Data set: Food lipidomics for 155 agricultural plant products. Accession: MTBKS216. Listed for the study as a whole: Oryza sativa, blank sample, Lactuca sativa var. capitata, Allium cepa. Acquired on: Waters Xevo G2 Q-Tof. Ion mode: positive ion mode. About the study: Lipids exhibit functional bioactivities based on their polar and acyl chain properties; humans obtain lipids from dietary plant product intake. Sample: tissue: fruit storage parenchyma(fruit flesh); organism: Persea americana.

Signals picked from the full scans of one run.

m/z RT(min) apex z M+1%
199.1686 0.66 6.0e2 - -
429.3003 0.66 5.8e2 - -
313.2410 0.66 5.7e2 - -
203.1433 0.66 4.9e2 - -
309.2374 0.66 4.4e2 - -
336.2612 0.66 3.7e2 - -
410.2580 0.66 7.6e2 - -
388.3055 0.66 5.7e2 - -
465.2361 0.66 5.2e2 - -
450.2555 0.66 5.0e2 - -
453.2814 0.66 4.4e2 - -
355.2841 0.67 7.3e2 - -
413.2885 0.67 1.2e3 - -
444.3381 0.67 7.8e2 - -
373.2958 0.67 6.8e2 - -
434.2567 0.67 6.2e2 - -
423.2294 0.67 3.7e2 - -
448.3241 0.67 3.7e2 - -
275.2342 0.67 3.1e2 - -
391.2828 0.68 6.1e2 - -
412.2803 0.68 5.2e2 - -
225.2013 0.68 4.9e2 - -
429.3098 0.68 4.3e2 - -
389.2738 0.68 3.9e2 - -
486.3326 0.68 3.4e2 - -
431.3138 0.68 1.9e3 1 21
211.1350 0.68 1.2e3 - -
114.0892 0.68 8.1e2 - -
472.3579 0.68 4.8e2 - -
299.2456 0.68 4.5e2 - -
467.2503 0.68 4.1e2 - -
376.2584 0.68 4.0e2 - -
293.2466 0.68 3.9e2 - -
201.1565 0.68 3.1e2 - -
318.2506 0.69 1.8e3 - -
337.2756 0.69 8.5e2 - -
327.2510 0.69 8.3e2 1 26
237.1839 0.69 4.6e2 - -
404.3304 0.69 4.1e2 - -
395.2774 0.69 4.0e3 - -
446.3126 0.69 2.1e3 - -
331.2261 0.69 1.2e3 - -
375.2605 0.69 8.1e2 - -
211.1300 0.69 7.1e2 - -
458.2972 0.69 3.5e2 - -
185.1498 0.69 3.5e2 - -
433.2553 0.69 2.2e3 - -
409.2566 0.69 1.6e3 - -
199.1623 0.69 6.0e2 - -
437.2895 0.69 5.0e2 - -
441.3757 0.69 4.6e2 - -
371.2758 0.69 3.6e2 - -
354.2726 0.69 3.2e2 - -
391.2448 0.70 1.2e3 - -
193.1231 0.70 6.9e2 - -
460.3167 0.70 6.8e2 - -
378.2652 0.70 6.8e2 - -
293.2416 0.70 6.5e2 - -
442.2772 0.70 6.0e2 - -
369.2600 0.70 5.5e2 - -
396.2800 0.70 1.0e3 - -
411.2672 0.70 9.2e2 - -
213.1509 0.70 8.1e2 - -
327.2601 0.70 4.4e2 - -
460.2996 0.70 3.8e2 - -
451.2662 0.71 1.4e3 - -
413.2937 0.71 8.2e2 - -
201.1652 0.71 7.0e2 - -
391.2868 0.71 5.9e2 - -
467.2616 0.71 3.8e2 - -
426.2768 0.71 3.7e2 - -
190.9585 0.71 1.7e3 - -
225.1510 0.71 3.1e2 - -
335.2566 0.72 2.0e3 - -
393.2642 0.72 1.7e3 - -
146.9853 0.72 6.5e2 - -
357.2449 0.72 4.2e2 - -
369.2664 0.72 3.9e2 - -
397.2914 0.73 9.6e2 - -
458.3071 0.73 6.0e2 - -
423.2336 0.73 5.0e2 - -
442.3124 0.73 4.8e2 - -
163.1300 0.73 3.4e2 - -
449.2501 0.73 2.4e3 - -
329.2674 0.73 1.0e3 - -
423.3441 0.73 4.5e2 - -
163.1455 0.73 8.9e2 - -
423.3549 0.73 5.4e2 - -
316.2314 0.73 4.7e2 - -
301.2519 0.73 4.3e2 - -
375.3084 0.74 1.3e3 - -
445.2985 0.74 1.3e3 - -
425.2462 0.74 7.2e2 - -
193.1229 0.74 6.9e2 - -
299.2365 0.74 5.0e2 - -
458.3148 0.74 4.4e2 - -
353.2643 0.74 4.1e2 - -
149.1320 0.74 4.4e2 - -
251.1789 0.74 3.8e2 - -
453.3682 0.75 2.2e3 - -
377.2680 0.75 9.5e2 - -
413.2863 0.75 9.4e2 - -
171.1521 0.75 7.3e2 - -
226.1781 0.75 4.1e2 - -
395.2789 0.76 3.5e3 - -
288.2909 0.76 1.5e3 - -
297.2097 0.76 9.2e2 - -
367.2485 0.76 7.8e2 - -
151.0971 0.76 4.7e2 - -
357.2375 0.76 4.0e2 - -
355.2917 0.76 3.9e2 - -
428.3030 0.76 2.4e3 - -
411.2747 0.76 1.2e3 - -
194.1253 0.76 4.3e2 - -
334.2486 0.76 3.2e2 - -
428.2993 0.76 2.8e3 - -
229.1989 0.76 6.2e2 - -
473.3299 0.76 3.5e2 - -
448.3238 0.76 3.4e2 - -
444.2961 0.77 3.8e3 - -
436.2746 0.77 2.1e3 - -
256.2263 0.77 2.0e3 - -
397.2931 0.77 9.4e2 - -
114.0923 0.77 8.6e2 - -
375.2559 0.77 8.4e2 - -
249.1488 0.77 5.3e2 - -
309.2456 0.77 3.9e2 - -
349.2337 0.77 3.6e2 - -
458.3055 0.77 3.2e2 - -
439.3041 0.77 3.2e2 - -
414.3028 0.77 3.1e2 - -
201.1647 0.77 8.0e2 - -
353.2664 0.77 6.8e2 - -
454.3676 0.77 5.8e2 - -
412.2781 0.77 3.5e2 - -
228.1979 0.78 1.6e3 - -
465.2427 0.78 7.7e2 - -
471.3435 0.78 7.5e2 - -
426.2865 0.78 4.2e2 - -
316.2361 0.78 3.8e2 - -
330.2663 0.78 3.8e2 - -
196.1460 0.78 3.1e2 - -
396.2819 0.79 8.6e2 - -
429.3058 0.79 5.9e2 - -
391.2514 0.79 5.9e2 1 25
251.1685 0.79 3.8e2 - -
139.0452 0.80 3.8e2 - -
267.1864 0.80 1.1e3 - -
236.1704 0.80 1.1e3 - -
444.3351 0.80 1.0e3 - -
171.1434 0.80 5.3e2 - -
472.3589 0.80 4.5e2 - -
215.1429 0.80 3.7e2 - -
318.2483 0.81 1.2e3 - -
432.3150 0.81 1.1e3 - -
295.2652 0.81 9.1e2 - -
313.2228 0.81 5.1e2 - -
221.1890 0.81 4.2e2 - -
394.2647 0.81 4.2e2 - -
461.2856 0.81 3.3e2 - -
431.3179 0.82 3.3e3 1 30
265.2155 0.82 1.2e3 - -
305.2075 0.82 1.0e3 - -
472.3724 0.82 8.7e2 - -
299.2365 0.82 7.9e2 - -
273.2222 0.82 6.7e2 - -
280.1995 0.82 3.6e2 - -
273.2183 0.82 1.1e3 - -
379.2846 0.82 1.1e3 - -
275.2385 0.82 7.5e2 - -
251.1926 0.82 4.1e2 - -
445.3340 0.82 4.1e2 - -
352.2593 0.82 3.7e2 - -
419.2892 0.82 3.6e2 - -
255.1593 0.82 3.6e2 - -
373.2294 0.82 3.4e2 - -
235.1690 0.84 3.0e3 - -
233.1534 0.84 1.8e3 - -
279.1924 0.84 1.6e3 - -
211.1354 0.84 1.2e3 - -
203.1806 0.84 1.2e3 - -
409.2559 0.84 9.0e2 - -
199.1716 0.84 5.6e2 - -
306.2139 0.84 3.6e2 - -
320.2718 0.84 3.4e2 - -
437.2844 0.84 1.6e3 - -
379.2789 0.84 9.4e2 - -
453.2834 0.84 6.5e2 - -
487.3332 0.84 4.3e2 - -
488.3677 0.84 3.9e2 - -
195.1385 0.85 2.9e3 1 14
279.1963 0.85 1.7e3 - -
219.1750 0.85 1.1e3 - -
339.2482 0.85 1.0e3 - -
118.0893 0.85 6.5e2 - -
378.2696 0.85 5.2e2 - -
251.1640 0.85 3.7e2 - -
337.2759 0.86 1.1e3 - -
367.2438 0.86 1.0e3 - -
391.2817 0.86 6.5e2 - -
